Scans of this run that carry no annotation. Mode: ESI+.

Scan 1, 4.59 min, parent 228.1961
84.9614 32
85.0293 32
90.9787 55
92.9042 6
97.1097 82
109.1015 100
112.9443 25
118.9681 33
125.0705 38
129.0931 45
144.9645 66
145.9259 29
151.1211 45
155.1056 55
175.1472 51
176.1411 44
176.9714 43
181.1230 51
192.0891 61
198.1045 46
204.8588 11
205.0924 6
207.1353 52
209.1193 50
209.1567 51
210.1884 41
211.0925 52
211.1677 28
228.1922 57

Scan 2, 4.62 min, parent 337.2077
149.0948 38
165.0942 15
169.0195 29
177.1039 40
179.0479 19
181.0829 34
185.0060 22
188.0121 28
195.1408 31
213.9416 29
215.0580 32
219.1016 34
223.0966 38
235.1334 48
247.1672 23
248.2039 31
251.0906 28
251.1474 42
259.1583 34
277.1787 25
278.1802 38
281.1523 48
282.3316 27
291.2018 33
297.1754 38
298.1574 28
303.2167 27
313.1211 14
316.1818 38
317.2515 28
317.6734 36
318.1347 31
319.2539 31
334.9245 30
335.1761 32
337.2100 100

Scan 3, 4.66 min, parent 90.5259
78.7909 28
79.0182 100
79.1606 8
80.4656 22
87.5044 22
87.7298 42
88.0237 76
88.5276 34
88.5913 13

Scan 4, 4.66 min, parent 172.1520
84.9614 30
85.0531 7
97.1057 23
115.0970 24
125.9846 20
126.1343 27
130.0036 27
132.0044 43
132.0219 21
132.9956 16
142.1211 34
143.1218 9
149.0121 19
150.0159 19
150.0415 5
153.0206 7
154.1255 20
155.1104 14
160.0746 23
167.1358 23
168.1485 29
172.1508 100

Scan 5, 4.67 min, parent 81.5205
79.0165 100
79.0402 17
79.0905 18
79.5204 94

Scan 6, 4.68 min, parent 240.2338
97.1017 3
99.0490 12
105.0334 6
116.0597 7
126.9828 6
130.9994 8
133.0184 8
162.1485 9
163.0825 9
165.0198 4
165.1374 10
166.0338 10
168.0297 8
180.0130 8
184.2026 1
188.0500 2
198.0986 5
199.9996 7
200.1262 11
209.1018 7
210.1074 9
211.1009 11
218.0332 5
219.1130 9
221.1564 12
223.1349 10
240.2338 100

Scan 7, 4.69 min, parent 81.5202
79.0183 100
79.3980 7
79.5594 15
79.7708 9

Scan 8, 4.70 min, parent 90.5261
79.0163 66
79.1091 7
85.0567 24
88.0222 100

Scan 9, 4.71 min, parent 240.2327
85.0980 7
99.0470 8
109.1004 9
141.0222 5
143.0882 7
143.9561 7
155.0160 9
160.0618 9
168.0889 11
168.1534 7
183.1748 5
198.0929 9
201.0675 5
210.0697 9
214.1100 8
219.1246 6
221.0733 9
221.0970 9
221.1444 3
238.2775 10
240.2319 100

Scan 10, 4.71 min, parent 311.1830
99.1183 20
106.9944 27
117.0717 22
123.0375 32
124.0485 27
139.1096 25
142.1660 31
145.0998 16
179.1061 31
187.0768 20
197.1109 16
197.1388 25
200.8982 24
202.1102 21
211.0805 17
228.1782 19
249.1480 24
257.1145 18
267.0211 32
269.1033 20
271.1935 26
275.2068 30
276.0923 25
276.1981 24
279.0599 24
291.1162 27
293.1810 27
294.2179 20
295.1882 18
295.2224 22
299.1198 19
299.6845 33
305.1389 26
307.2249 17
309.1465 31
311.1811 100

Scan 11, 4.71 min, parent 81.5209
79.0146 100

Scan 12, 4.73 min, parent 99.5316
79.0160 95
88.0213 100
97.0076 55
97.0301 70
98.0099 51

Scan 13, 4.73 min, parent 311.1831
90.1037 3
121.0960 16
123.0773 23
137.0959 25
138.0343 23
141.0199 22
151.1135 17
155.1772 20
173.1294 6
177.1274 17
183.0322 15
189.1145 19
223.1289 5
227.0763 21
247.2450 33
261.9366 17
262.7070 7
262.7522 7
267.2360 24
275.1541 4
275.1970 25
280.2716 6
280.7749 11
281.1685 27
282.1472 29
286.1393 13
292.1632 9
293.2153 27
295.1473 26
303.6807 24
309.1328 25
309.1711 19
309.1779 18
309.1924 26
311.1804 100

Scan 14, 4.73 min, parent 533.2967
87.0451 15
109.0235 15
127.9152 17
131.0722 14
133.1011 13
163.0723 16
166.0696 16
182.9864 14
191.1108 13
198.1378 14
209.1104 17
210.1160 14
243.1221 16
252.1383 22
256.1008 14
259.1515 13
276.9993 14
277.1451 14
299.1957 13
303.1538 15
307.1623 13
364.8096 14
369.2018 14
378.1927 13
417.9842 14
418.2324 13
419.0102 13
440.2448 18
456.0009 15
477.2935 13
511.0136 18
514.1677 16
520.0057 13
530.3553 33
531.3424 19
533.2919 100

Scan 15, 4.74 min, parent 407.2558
87.0451 64
95.0864 93
139.0494 62
157.1320 78
191.1067 81
208.1100 59
211.0257 67
225.0983 70
229.1233 88
236.1350 85
241.0707 63
265.1125 59
267.1221 62
274.9857 73
278.1134 100
292.8950 81
293.1982 89
305.2086 60
314.1497 59
326.1713 79
331.1902 73
332.1870 71
332.8002 75
335.1789 63
339.2136 73
348.6584 62
357.1075 59
359.2318 69
363.1476 75
367.2922 74
371.1010 86
373.1049 60
387.7345 70
397.1533 64
405.1551 64
405.2508 81

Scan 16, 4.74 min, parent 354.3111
107.0871 65
124.0840 42
135.0853 42
137.0936 46
156.1357 45
161.1348 66
167.1031 40
177.1618 52
180.9594 43
193.0914 52
194.0716 60
207.1665 38
214.1131 52
229.1564 50
239.1509 61
243.0197 54
249.1796 37
282.2718 54
284.9388 42
286.0855 48
286.1797 57
301.1231 54
307.1797 46
310.2990 57
315.1346 62
317.1694 46
320.2703 40
321.0659 43
321.2336 50
325.1011 58
331.2191 42
332.2921 38
335.2154 46
347.6780 58
352.2201 42
354.3137 100

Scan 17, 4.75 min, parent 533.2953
133.1034 7
134.9998 8
165.0940 10
175.0965 10
188.1074 7
189.0886 10
212.0592 8
224.1231 7
227.1245 7
233.0716 7
260.1747 10
263.0847 8
293.1711 10
315.2232 9
319.1718 8
331.1795 7
333.1309 8
344.2134 7
361.2340 8
373.2666 8
375.1724 8
405.1976 8
419.1734 8
442.1388 8
449.2478 7
453.7176 8
490.4886 7
500.1800 9
511.0047 8
523.0375 9
528.1294 10
528.5136 8
530.3774 9
531.3413 11
531.6202 9
533.2919 100

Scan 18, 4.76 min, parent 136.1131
117.9780 7
118.9658 20
136.1126 100

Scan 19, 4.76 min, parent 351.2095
91.0394 37
97.0272 34
123.1127 31
125.9868 28
131.0860 37
133.0966 30
137.1333 27
140.0833 30
147.0266 28
159.0439 31
163.0586 41
164.0599 25
166.0877 28
215.0286 45
216.0483 31
241.1959 25
245.0799 27
255.1082 38
277.1618 36
278.1666 37
283.2382 32
286.0621 41
289.2011 30
292.2688 27
293.1609 24
295.0825 30
299.0203 28
302.7798 38
308.1364 35
320.1183 35
322.8087 31
323.0448 27
326.1679 39
349.1869 41
349.2720 56
351.2063 100

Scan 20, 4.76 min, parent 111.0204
78.9924 18
85.9327 31
88.0042 67
88.0217 81
92.0047 60
97.0076 16
97.0279 100
98.9619 28
100.0128 70
101.0097 53
102.0344 50
109.0121 48
109.0402 50

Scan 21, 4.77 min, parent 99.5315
79.0154 61
82.0101 70
84.9338 77
88.0264 100

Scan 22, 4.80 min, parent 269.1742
76.0383 28
94.0723 21
118.0018 36
119.1548 3
168.0969 33
169.1979 19
172.9882 25
188.9737 35
194.0718 21
198.9568 30
209.1883 26
213.1765 10
223.0667 23
223.1321 100
224.1296 24
225.1075 30
227.0909 30
233.1469 27
235.1668 32
241.1125 18
245.1093 36
248.1473 19
249.1065 27
250.1043 26
251.1945 16
253.1824 19
258.0859 21
259.8153 7
269.1753 76

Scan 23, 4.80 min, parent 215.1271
104.0567 22
105.0560 100
105.1457 8
106.0634 14
123.0642 24
143.1122 23
155.1402 16
158.9260 20
175.1123 23
181.0560 26
186.1065 8
189.0230 20
196.1790 9
198.9568 15
199.0326 14
202.1416 2
203.1446 25
212.0825 14

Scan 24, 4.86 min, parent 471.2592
135.1179 15
138.0695 23
155.1025 23
163.1105 18
177.8222 20
181.1283 27
209.1192 23
213.0429 20
227.1306 100
243.0541 15
243.1162 15
247.1482 25
251.1630 18
262.1109 19
288.1834 20
289.2283 18
294.1705 15
295.2331 23
296.2427 20
300.0606 21
315.1597 17
323.1451 21
347.2220 21
359.2585 19
368.2620 21
375.1609 21
383.2257 20
391.1912 22
411.3342 27
412.2308 20
430.0162 19
437.3479 22
449.7206 24
451.2116 22
453.3425 23
455.2749 17

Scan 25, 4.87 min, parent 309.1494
107.0522 19
109.0299 17
123.1216 21
133.0663 16
147.0447 18
147.0821 18
149.0583 21
161.8143 18
162.0068 23
162.0658 38
165.1631 16
172.0889 18
181.0748 21
185.0288 16
185.1011 22
189.0942 21
190.0834 24
199.1001 22
201.0933 18
208.1648 17
213.0865 19
221.1240 16
230.0885 20
235.0792 33
239.1050 22
240.0877 28
249.1304 24
251.1346 24
252.0659 16
253.0622 19
263.9281 25
267.0963 22
270.1266 17
288.1462 26
291.1905 20
309.1520 100

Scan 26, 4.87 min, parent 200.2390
80.9878 6
151.9810 18
157.0623 8
181.0239 6
184.1677 6
189.0945 18
200.2391 100

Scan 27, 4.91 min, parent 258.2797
89.0602 4
97.0998 11
104.0831 10
125.0993 8
153.0574 8
165.0965 5
171.1450 13
179.0077 13
183.1400 12
192.8288 5
194.0131 8
196.0870 1
201.0847 4
201.7654 7
209.1249 8
210.1334 7
213.9414 8
216.0015 7
216.1360 6
219.0156 9
224.9402 7
236.1168 12
239.1602 8
240.9178 8
241.1366 8
246.2135 1
258.2779 100

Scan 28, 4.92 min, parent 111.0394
78.9977 38
79.0172 23
81.9398 28
82.0263 44
88.0217 96
91.0043 43
97.0076 39
97.0213 41
98.0040 38
98.0276 39
100.0160 100
101.0097 26
103.0340 9
108.0221 41
109.0319 23
111.0402 46

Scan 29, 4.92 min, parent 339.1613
125.1327 43
133.0988 43
151.0818 48
165.0888 34
166.9146 32
167.0766 38
178.1115 43
181.0666 31
188.1510 38
209.1680 100
213.1619 38
221.0825 51
236.0618 46
245.0594 43
257.2552 66
272.9501 37
277.0922 33
280.1284 33
283.0942 31
288.1157 38
293.2086 46
294.0646 40
299.1132 35
313.0080 43
317.0880 51
317.6588 37
319.1818 34
321.1624 37
323.1878 33
329.1796 58
332.6516 40
337.0976 48
337.1897 42
337.2465 78

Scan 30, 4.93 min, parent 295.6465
81.0684 22
99.0431 22
119.0874 33
121.1027 27
122.8391 26
123.1194 30
138.1350 29
142.9378 29
157.0822 31
171.0019 22
173.1138 24
179.1117 25
182.0321 31
182.9946 26
191.0411 56
191.1412 26
194.9891 33
200.0437 33
201.1468 26
202.0539 38
211.0664 26
215.0140 22
216.1010 28
219.0160 24
226.9596 24
248.2162 31
261.2267 23
266.1409 29
266.9402 31
275.1322 27
276.1026 28
277.2137 31
279.2334 49
282.1407 22
284.1331 100
290.7296 28

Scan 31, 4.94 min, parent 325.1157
85.0317 55
97.0357 65
127.0407 54
145.0479 54
147.0734 73
163.0613 53
165.0659 49
173.0458 39
177.0957 41
184.9328 35
187.0308 48
192.9809 39
201.1779 41
202.8610 50
213.0284 40
218.9011 56
238.1734 52
238.9911 81
243.9765 54
248.2445 35
260.0078 38
265.1840 51
266.2546 39
284.1165 100
285.1204 45
285.2717 33
289.2452 29
291.1132 28
294.0544 44
299.0754 39
301.1613 47
303.1609 45
306.2145 48
307.1870 39
316.1002 41
323.1833 50

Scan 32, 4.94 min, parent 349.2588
85.0307 38
90.9768 52
91.0394 39
97.0292 60
109.0280 61
111.0885 39
127.0364 100
129.0365 60
137.0914 39
145.0473 68
146.0509 57
164.0676 57
171.1373 39
200.0898 73
202.1416 57
207.1467 45
219.0631 44
221.0914 53
247.0199 52
251.0872 43
256.0947 59
257.1021 41
271.1448 53
279.0853 46
296.1571 37
303.0154 39
307.2532 60
307.7104 45
309.1084 40
311.2044 42
313.0292 46
330.1626 48
331.1470 46
340.1675 37
343.1804 51
347.2109 44

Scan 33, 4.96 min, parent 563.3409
89.0598 4
90.9787 4
99.0808 3
125.0927 4
146.0990 3
149.1336 3
151.1185 4
168.1013 4
169.1332 4
177.1108 4
193.1303 5
202.1105 4
209.1250 4
226.8637 4
229.0693 4
239.1480 3
243.1472 4
249.1076 4
257.1372 3
261.1001 3
359.2095 3
377.2957 5
419.2102 4
442.4905 4
445.7284 4
449.4969 5
507.5004 7
509.9877 4
510.6137 4
511.0096 3
530.2676 3
532.7453 3
560.3209 4
561.3446 10
561.6488 4
563.3420 100

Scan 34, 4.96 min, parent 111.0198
78.0015 55
79.0172 100
88.0238 88
91.0053 36
92.0086 45
97.0136 46
97.0286 77
100.0126 79
100.0296 39
101.0297 10
102.0304 43
105.0620 25
106.0189 42
107.0172 36
109.0174 40
111.0193 48

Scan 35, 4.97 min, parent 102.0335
79.0173 100
84.9590 14
88.0224 89
89.0245 12
90.0226 13
90.0358 20
91.0281 15
97.0116 16
97.0286 57
97.9666 18
99.9583 4
100.0333 15
100.1017 5

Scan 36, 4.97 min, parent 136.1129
87.0656 14
100.9857 9
117.9543 10
121.0852 12
136.1115 100

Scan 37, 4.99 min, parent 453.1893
93.0731 10
127.0682 14
137.0984 12
142.1615 12
153.0920 9
170.1546 11
175.0123 10
194.1106 11
203.1389 10
215.1396 9
223.1708 17
225.1135 12
229.0332 12
231.1736 12
236.2118 11
242.1521 8
245.1406 8
260.1010 10
269.1397 9
277.2117 10
289.2588 12
316.2241 8
325.1661 9
327.2437 10
384.1887 10
392.0538 9
411.1769 13
413.2639 12
414.1606 10
425.0699 8
425.1027 9
433.2298 21
433.2685 9
444.7374 13
451.2611 16
453.1890 100

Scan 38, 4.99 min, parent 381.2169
89.0595 9
95.0147 4
101.0578 5
128.1135 4
133.0877 9
159.1193 4
162.1335 4
171.1387 8
171.1790 4
172.1438 4
197.1560 4
215.1600 9
217.1996 4
222.1908 4
234.0724 5
235.2126 4
254.1461 4
275.2766 5
277.0957 4
279.1304 4
305.2959 4
313.2548 4
315.1068 4
315.1421 5
321.1626 4
333.1638 5
338.2287 5
342.9373 5
348.2821 4
354.2254 5
357.2077 5
373.1977 4
379.2101 10
379.2389 4
379.2815 4
381.2191 100

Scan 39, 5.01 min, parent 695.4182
123.0377 2
133.1081 2
153.0575 2
155.1055 2
177.0454 2
189.0257 2
255.0352 2
310.2327 2
315.1844 2
341.1961 3
389.1509 2
389.2569 3
391.1203 3
409.1977 2
425.1354 3
446.1780 2
521.3276 2
525.2247 2
550.6428 3
551.3018 2
557.2709 2
565.3148 2
611.3046 2
633.2123 3
640.3790 2
653.3358 3
657.2495 2
661.3428 2
691.7114 3
692.2821 2
692.3607 3
692.7168 3
693.2302 2
693.3717 3
693.4055 2
695.4183 100

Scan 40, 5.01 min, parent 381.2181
89.0575 10
100.0758 10
103.0461 14
107.0851 10
115.0884 8
133.0897 23
146.0629 11
151.0060 9
169.1073 14
171.1410 28
175.1176 11
177.1168 9
185.1385 11
195.0239 9
215.1833 9
243.1378 11
245.0657 12
293.1440 9
311.1728 9
317.2335 10
331.0166 9
333.1637 12
337.2045 12
338.9170 9
339.1369 11
339.3422 9
348.3094 9
350.1505 9
359.1378 10
365.2624 9
365.3156 10
371.2316 11
379.1658 10
379.2095 9
379.2581 8
381.2173 100

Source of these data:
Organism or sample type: Homo sapiens
Mass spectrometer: maXis
Time: 4 months after first collection (Time2)
Material: hand skin swab
Method: maXis Impact, ESI positive
Extract: ethanol-water (1:1)
Title: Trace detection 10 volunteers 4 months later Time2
